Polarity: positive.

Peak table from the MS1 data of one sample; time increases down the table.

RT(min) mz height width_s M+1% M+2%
1.16 130.966 1.5e4 78 - -
1.16 272.936 4.9e3 2 - -
1.18 276.143 7.4e3 5 - -
1.20 218.974 4.5e3 3 - -
1.20 126.991 3.9e3 22 - -
1.21 241.156 5.8e3 9 - -
1.22 159.968 1.0e4 76 - -
1.23 110.008 2.9e4 76 - -
1.26 257.069 5.6e3 8 25 -
1.26 272.933 4.6e3 8 - -
1.27 290.086 2.2e4 5 - -
1.27 239.966 3.9e3 17 - -
1.28 241.153 4.6e3 3 19 -
1.29 348.069 1.8e4 6 12 -
1.29 112.006 4.4e3 69 - -
1.29 141.958 2.9e4 77 - -
1.33 145.001 4.0e3 29 - -
1.36 380.110 7.4e3 5 17 -
1.36 236.999 4.2e3 8 - -
1.37 236.070 3.1e4 26 - -
1.37 218.151 1.2e4 24 - -
1.37 184.002 5.0e3 28 - -
1.37 257.975 6.2e3 24 - -
1.38 218.974 4.6e3 25 - -
1.38 273.955 1.3e4 27 - -
1.38 185.114 5.4e3 15 - -
1.39 272.933 5.3e3 16 - -
1.40 236.995 4.0e3 7 - -
1.44 241.156 4.2e3 4 - -
1.46 308.046 1.2e4 7 - -
1.46 229.152 7.7e3 6 16 -
1.46 322.054 5.4e3 8 - -
1.47 306.080 1.7e4 7 - -
1.47 135.029 3.9e3 6 - -
1.47 220.999 2.4e4 7 - -
1.47 284.099 1.4e4 5 13 -
1.47 337.060 4.1e3 6 24 -
1.48 574.161 9.5e3 4 25 7
1.48 309.043 7.6e3 8 - -
1.48 429.067 6.2e3 6 - -
1.48 237.989 5.9e3 5 - -
1.48 412.075 6.2e3 5 - -
1.48 559.391 6.1e3 3 - -
1.48 154.021 5.7e3 6 13 -
1.48 482.999 3.9e3 6 29 -
1.49 159.027 1.6e4 7 - -
1.49 371.050 1.2e4 6 - -
1.49 119.035 1.0e4 6 - -
1.49 193.002 7.4e3 7 - -
1.49 370.028 6.2e3 6 - -
1.49 279.092 5.9e3 4 - -
1.49 388.039 5.1e3 6 - -
1.50 293.073 4.1e3 8 - -
1.52 88.952 2.4e4 1 - -
1.52 140.999 2.0e4 19 - -
1.52 77.038 1.7e4 1 - -
1.52 100.111 1.3e4 1 - -
1.52 188.919 1.3e4 2 - -
1.52 194.153 1.3e4 50 - -
1.52 318.880 1.3e4 2 - -
1.52 88.022 1.2e4 2 - -
1.52 163.027 1.1e4 1 - -
1.52 220.875 1.1e4 2 - -
1.52 231.907 9.6e3 13 - -
1.52 280.097 9.2e3 2 - -
1.52 382.072 6.0e3 2 - -
1.52 467.025 5.2e3 1 - -
1.53 158.027 2.8e4 346 - -
1.55 111.009 4.9e3 65 - -
1.56 236.999 4.4e3 8 - -
1.57 236.070 3.0e4 21 - -
1.59 185.114 5.4e3 4 - -
1.60 215.092 7.9e3 135 - -
1.64 126.989 4.1e3 12 - -
1.66 257.979 6.0e3 2 - -
1.67 173.078 2.7e4 5 - -
1.70 162.007 4.4e3 52 - -
1.71 257.975 7.0e3 24 - -
1.72 273.955 1.3e4 6 - -
1.72 290.944 8.7e3 49 - -
1.72 220.023 7.9e3 22 - -
1.73 118.122 9.4e3 49 9 -
1.73 187.055 6.4e3 51 - -
1.74 160.987 1.4e4 52 - -
1.74 203.034 9.4e3 49 - -
1.74 128.019 2.2e4 76 - -
1.74 272.933 4.9e3 9 - -
1.75 218.151 1.2e4 20 - -
1.77 375.115 1.1e4 3 15 -
1.77 79.018 7.4e3 52 - -
1.77 291.063 6.3e3 2 - -
1.77 112.049 4.6e3 1 - -
1.77 334.026 4.4e3 3 37 -
1.77 134.116 1.4e4 8 7 -
1.77 275.077 7.9e3 3 - -
1.77 293.074 4.6e3 3 15 -
1.78 123.054 1.2e4 3 - -
1.78 275.073 8.0e3 3 - -
1.79 273.955 1.3e4 7 - -
1.79 236.999 3.9e3 4 - -
1.79 239.962 4.0e3 4 - -
1.82 167.011 9.8e3 25 - -
1.83 255.943 8.8e3 55 - -
1.83 126.989 4.4e3 3 - -
1.84 192.064 5.3e3 3 14 -
1.84 246.206 4.4e3 2 - -
1.87 334.520 1.9e4 2 - -
1.87 668.031 1.7e4 2 - -
1.87 338.045 1.1e4 2 22 -
1.87 383.008 6.3e3 2 - -
1.87 652.062 5.4e3 3 - -
1.87 374.008 5.4e3 2 - -
1.87 269.358 4.7e3 2 - -
1.87 375.548 4.0e3 3 - -
1.87 542.067 3.5e4 2 11 -
1.87 355.038 3.1e4 2 22 -
1.87 327.060 2.8e4 2 22 -
1.87 653.108 2.5e4 2 21 -
1.87 278.071 1.1e4 2 27 -
1.87 388.010 9.7e3 2 29 -
1.87 263.354 7.2e3 2 - -
1.87 397.013 6.6e3 2 - -
1.87 330.060 6.2e3 4 - -
1.87 347.045 5.5e3 2 31 -
1.87 257.351 4.2e3 2 - -
1.88 335.057 1.2e4 2 30 -
1.88 324.057 6.9e3 2 - -
1.88 306.543 5.0e3 2 - -
1.88 247.167 4.6e3 4 - -
1.88 396.007 4.6e3 3 81 -
1.88 124.086 4.2e3 6 - -
1.88 153.041 1.4e4 2 - -
1.88 556.002 1.3e4 2 - -
1.88 518.052 1.1e4 3 23 -
1.88 363.034 7.2e3 2 - -
1.88 307.063 6.9e3 2 - -
1.88 420.078 5.4e3 2 - -
1.88 405.011 4.9e3 2 71 -
1.88 373.001 4.1e3 2 - -
1.89 498.554 2.0e4 2 46 -
1.89 517.528 6.7e3 2 - -
1.89 462.005 6.0e3 2 37 -
1.89 707.049 5.8e3 2 28 -
1.89 490.568 5.4e3 2 52 -
1.89 487.578 8.7e3 2 41 -
1.89 506.550 6.6e3 2 - -
1.90 279.092 8.5e3 35 - -
1.90 346.526 6.4e3 2 - -
1.90 254.161 6.2e3 2 - -
1.90 468.065 6.1e3 4 35 -
1.90 692.050 4.0e3 3 - -
1.90 654.096 1.7e4 2 21 -
1.90 302.000 8.6e3 3 - -
1.90 333.989 8.3e3 3 - -
1.90 391.091 4.0e3 2 - -
1.91 149.058 3.3e4 3 9 -
1.91 369.111 2.3e4 2 20 -
1.91 102.046 2.1e4 2 - -
1.91 91.054 1.9e4 2 8 -
1.91 131.049 1.5e4 1 - -
1.91 119.071 1.5e4 2 - -
1.91 267.029 1.3e4 3 - -
1.91 93.069 1.2e4 2 11 -
1.91 188.068 1.1e4 3 12 -
1.91 77.038 9.7e3 2 - -
1.91 204.033 8.4e3 3 - -
1.91 339.066 7.6e3 3 - -
1.91 120.870 7.6e3 2 - -
1.91 234.059 7.5e3 2 23 -
1.91 453.066 5.7e3 2 - -
1.91 210.050 5.4e3 2 - -
1.91 117.056 5.0e3 2 - -
1.91 251.045 4.8e3 3 - -
1.91 294.538 5.3e3 3 - -
1.92 491.585 1.2e4 2 38 -
1.92 550.117 9.5e3 2 - -
1.92 439.597 8.2e3 2 - -
1.92 510.561 7.4e3 2 32 -
1.92 499.584 7.3e3 3 37 -
1.92 458.572 5.0e3 2 - -
1.92 518.556 4.8e3 3 40 -
1.92 306.054 1.4e4 2 - -
1.92 314.046 7.3e3 2 27 -
1.92 476.036 5.6e3 2 - -
1.92 611.587 4.5e3 2 - -
1.93 589.138 1.5e4 1 26 -
1.93 573.142 1.2e4 2 23 -
1.93 462.099 1.0e4 2 - -
1.93 330.057 6.2e3 8 - -
1.93 499.046 5.5e3 3 - -
1.93 315.055 4.1e3 2 - -
1.93 336.069 2.7e4 2 - -
1.93 367.150 1.6e4 2 - -
1.93 440.090 1.4e4 2 34 -
1.93 617.203 6.4e3 1 - -
1.93 593.108 4.2e3 2 47 -
1.94 385.716 9.4e3 2 - -
1.94 459.063 8.4e3 2 - -
1.94 396.708 6.9e3 2 41 -
1.94 549.279 4.5e3 2 - -
1.94 600.609 4.5e3 3 - -
1.94 467.059 7.7e3 2 37 -
1.94 448.086 7.4e3 2 32 -
1.94 612.610 6.9e3 3 46 -
1.94 604.611 5.1e3 2 - -
1.94 581.094 4.9e3 3 48 -
1.94 600.068 4.4e3 3 - -
1.95 478.574 5.8e3 2 - -
1.95 440.964 4.0e3 2 - -
1.95 126.995 4.0e3 3 - -
1.95 460.099 3.9e3 1 - -
1.96 240.102 2.3e4 2 17 -
1.96 263.593 8.6e3 2 30 -
1.96 262.083 6.9e3 2 - -
1.96 447.548 6.5e3 2 - -
1.96 412.697 5.1e3 2 51 -
1.97 136.062 2.1e4 3 - -
1.97 263.596 9.9e3 2 26 -
1.97 593.099 4.8e3 2 50 -
1.97 342.164 4.4e3 2 - -
1.97 306.543 3.3e4 2 22 -
1.97 612.078 8.0e3 2 - -
1.97 552.735 6.6e3 2 55 -
1.97 316.051 6.4e3 39 - -
1.97 299.081 5.4e3 2 35 -
1.97 880.148 4.5e3 2 31 -
1.98 590.123 1.8e4 2 19 -
1.98 305.086 1.2e4 2 - -
1.98 460.091 1.0e4 2 38 -
1.98 471.067 7.6e3 3 42 -
1.98 314.538 7.0e3 2 - -
1.98 328.694 5.4e3 2 40 -
1.98 452.095 1.3e4 2 - -
1.98 471.073 8.4e3 2 - -
1.98 479.063 8.2e3 2 50 -
1.98 282.119 6.2e3 2 - -
1.98 509.219 5.2e3 2 49 -
1.98 465.707 4.4e3 2 - -
1.98 256.174 4.3e3 2 - -
1.98 137.045 3.9e3 3 - -
1.99 408.223 5.3e3 2 51 -
1.99 430.739 4.1e3 2 - -
2.00 257.979 5.2e3 4 - -
2.01 546.805 7.3e3 2 55 -
2.01 365.541 6.9e3 2 - -
2.01 236.070 8.7e3 14 - -
2.01 381.699 6.9e3 2 - -
2.02 88.952 2.1e4 2 - -
2.02 188.919 1.1e4 1 - -
2.02 299.049 9.7e3 2 - -
2.02 231.907 9.5e3 20 - -
2.02 100.112 9.5e3 2 - -
2.02 88.021 9.3e3 1 - -
2.02 77.038 8.7e3 2 - -
2.02 601.096 7.9e3 2 - -
2.02 350.836 7.7e3 2 - -
2.02 280.097 7.2e3 1 - -
2.02 229.143 4.9e3 4 - -
2.02 255.942 1.1e4 2 - -
2.02 374.877 4.8e3 2 - -
2.03 185.022 7.6e3 73 - -
2.03 326.143 5.7e3 1 - -
2.03 218.974 4.8e3 16 - -
2.04 154.990 5.6e3 164 - -
2.04 236.999 4.8e3 8 - -
2.04 427.224 4.4e3 2 - -
2.04 220.023 4.0e3 10 - -
2.04 348.103 1.5e4 2 - -
2.05 472.240 1.6e4 2 18 -
2.05 255.598 4.1e3 2 - -
2.07 295.129 5.8e3 2 - -
2.07 255.942 1.0e4 3 - -
2.08 360.201 9.6e3 3 60 -
2.08 218.148 7.8e3 2 - -
2.08 298.042 6.6e3 18 - -
2.08 318.167 4.6e3 2 32 -
2.11 220.117 1.6e4 2 - -
2.11 195.121 6.2e3 2 - -
2.11 380.701 5.6e3 2 40 -
2.11 233.077 5.3e3 2 - -
2.12 424.216 1.0e4 2 66 -
2.12 239.966 5.1e3 13 - -
2.13 252.071 1.7e4 2 - -
2.13 334.112 4.8e3 1 - -
2.14 252.074 1.6e4 2 - -
2.15 424.196 1.0e4 2 - -
2.15 128.019 1.5e4 119 - -
2.15 247.128 1.0e4 2 17 -
2.16 70.012 5.2e3 89 - -
2.16 595.300 4.3e3 2 - -
2.17 431.533 1.6e4 2 65 -
2.17 635.803 6.2e3 2 63 -
2.17 347.197 4.5e3 3 - -
2.18 202.013 5.0e3 108 - -
2.18 406.233 4.0e3 2 - -
2.19 236.070 7.5e3 18 - -
2.19 239.969 6.0e3 2 - -
2.19 218.974 4.9e3 17 - -
2.20 207.109 1.8e4 2 11 -
2.20 218.148 8.5e3 3 - -
2.20 239.966 6.5e3 4 - -
2.21 118.122 6.5e3 22 - -
2.21 126.990 4.9e3 28 - -
2.22 232.154 3.0e4 2 - -
2.22 334.159 6.4e3 2 - -
2.22 297.167 1.4e4 2 32 -
2.23 384.183 6.7e3 2 42 -
2.23 176.554 4.7e3 241 - -
2.23 472.757 1.5e4 2 47 -
2.23 517.265 7.8e3 3 29 -
2.24 485.358 5.5e3 2 30 -
2.25 380.210 5.1e3 2 18 -
2.26 586.339 1.1e4 2 62 -
2.26 139.018 9.3e3 133 - -
2.26 169.045 4.3e3 47 - -
2.26 415.260 4.0e3 2 - -
2.26 403.877 5.4e3 2 70 -
2.26 536.809 4.5e3 3 53 -
2.26 378.734 4.1e3 2 - -
2.26 515.739 4.0e3 2 62 -
2.27 229.152 6.3e3 3 - -
2.27 480.262 6.2e3 2 56 -
2.27 304.177 4.1e3 2 - -
2.27 142.976 2.7e4 24 - -
2.27 255.945 1.1e4 5 - -
2.27 257.975 5.7e3 12 - -
2.27 199.188 3.9e3 116 - -
2.29 446.259 4.4e3 5 - -
2.29 383.559 4.2e3 2 79 -
2.29 129.979 3.9e3 24 - -
2.29 255.942 1.2e4 3 - -
2.29 340.685 6.8e3 3 47 -
2.29 636.298 6.6e3 2 59 -
2.29 529.289 6.3e3 2 82 -
2.29 462.267 5.8e3 1 81 -
2.29 477.073 4.9e3 2 - -
2.29 647.288 4.8e3 2 63 -
2.29 500.922 4.6e3 3 81 -
2.30 320.077 1.7e4 2 - -
2.30 239.149 1.1e4 2 - -
2.30 360.019 1.1e4 2 13 46
2.30 239.966 6.2e3 6 - -
2.30 579.572 5.4e3 3 45 -
2.30 424.251 4.7e3 3 55 -
2.30 300.097 8.7e3 3 - -
2.30 579.324 4.4e3 1 88 -
2.31 569.068 7.3e3 2 85 -
2.31 230.141 4.9e3 4 - -
2.31 477.258 4.4e3 2 90 -
2.31 641.832 4.1e3 2 80 -
2.32 569.317 9.1e3 2 - -
2.32 348.175 6.4e3 3 - -
2.33 346.219 1.4e4 3 20 -
2.33 448.240 4.0e3 2 - -
2.33 341.013 4.9e3 2 - -
2.34 188.318 3.1e4 2 - -
2.34 159.092 3.0e4 2 - -
2.34 132.081 2.4e4 2 13 -
2.34 117.057 2.4e4 2 - -
2.34 115.053 2.0e4 2 15 -
2.34 289.049 2.0e4 2 - -
2.34 178.134 1.9e4 2 11 -
2.34 130.065 1.5e4 2 12 -
2.34 227.078 1.5e4 2 12 -
2.34 142.065 1.5e4 2 - -
2.34 306.038 1.0e4 2 - -
2.34 243.044 9.5e3 2 - -
2.34 373.001 6.9e3 2 - -
2.34 160.075 6.8e3 2 - -
2.34 438.588 6.5e3 2 80 -
2.34 447.134 5.7e3 2 - -
2.34 302.080 4.2e3 2 - -
2.34 442.990 3.9e3 1 - -
2.34 622.328 8.2e3 2 - -
2.34 284.071 6.0e3 3 - -
2.34 622.072 5.1e3 2 - -
2.34 622.582 5.1e3 3 - -
2.34 498.068 4.3e3 3 - -
2.35 414.908 1.4e4 2 71 -
2.36 590.312 4.8e3 3 - -
2.36 325.519 4.5e3 2 - -
2.37 272.933 7.4e3 27 - -
2.37 386.628 2.0e4 2 31 -
2.37 734.298 1.7e4 2 30 -
2.38 441.331 1.0e4 2 - -
2.38 221.169 9.9e3 1 - -
2.38 577.263 8.6e3 2 32 -
2.38 379.631 7.2e3 2 39 -
2.38 114.091 5.8e3 2 - -
2.38 475.502 4.9e3 3 - -
2.38 633.337 4.2e3 3 76 -
2.39 255.945 1.2e4 5 - -
2.39 197.170 1.0e4 3 - -
2.39 475.251 4.9e3 3 59 -
2.39 480.776 6.5e3 2 46 -
2.39 194.153 6.4e3 26 - -
2.39 682.376 4.5e3 2 - -
2.40 448.253 2.1e4 2 18 -
2.40 304.491 1.5e4 2 47 -
2.40 437.480 4.7e3 1 - -
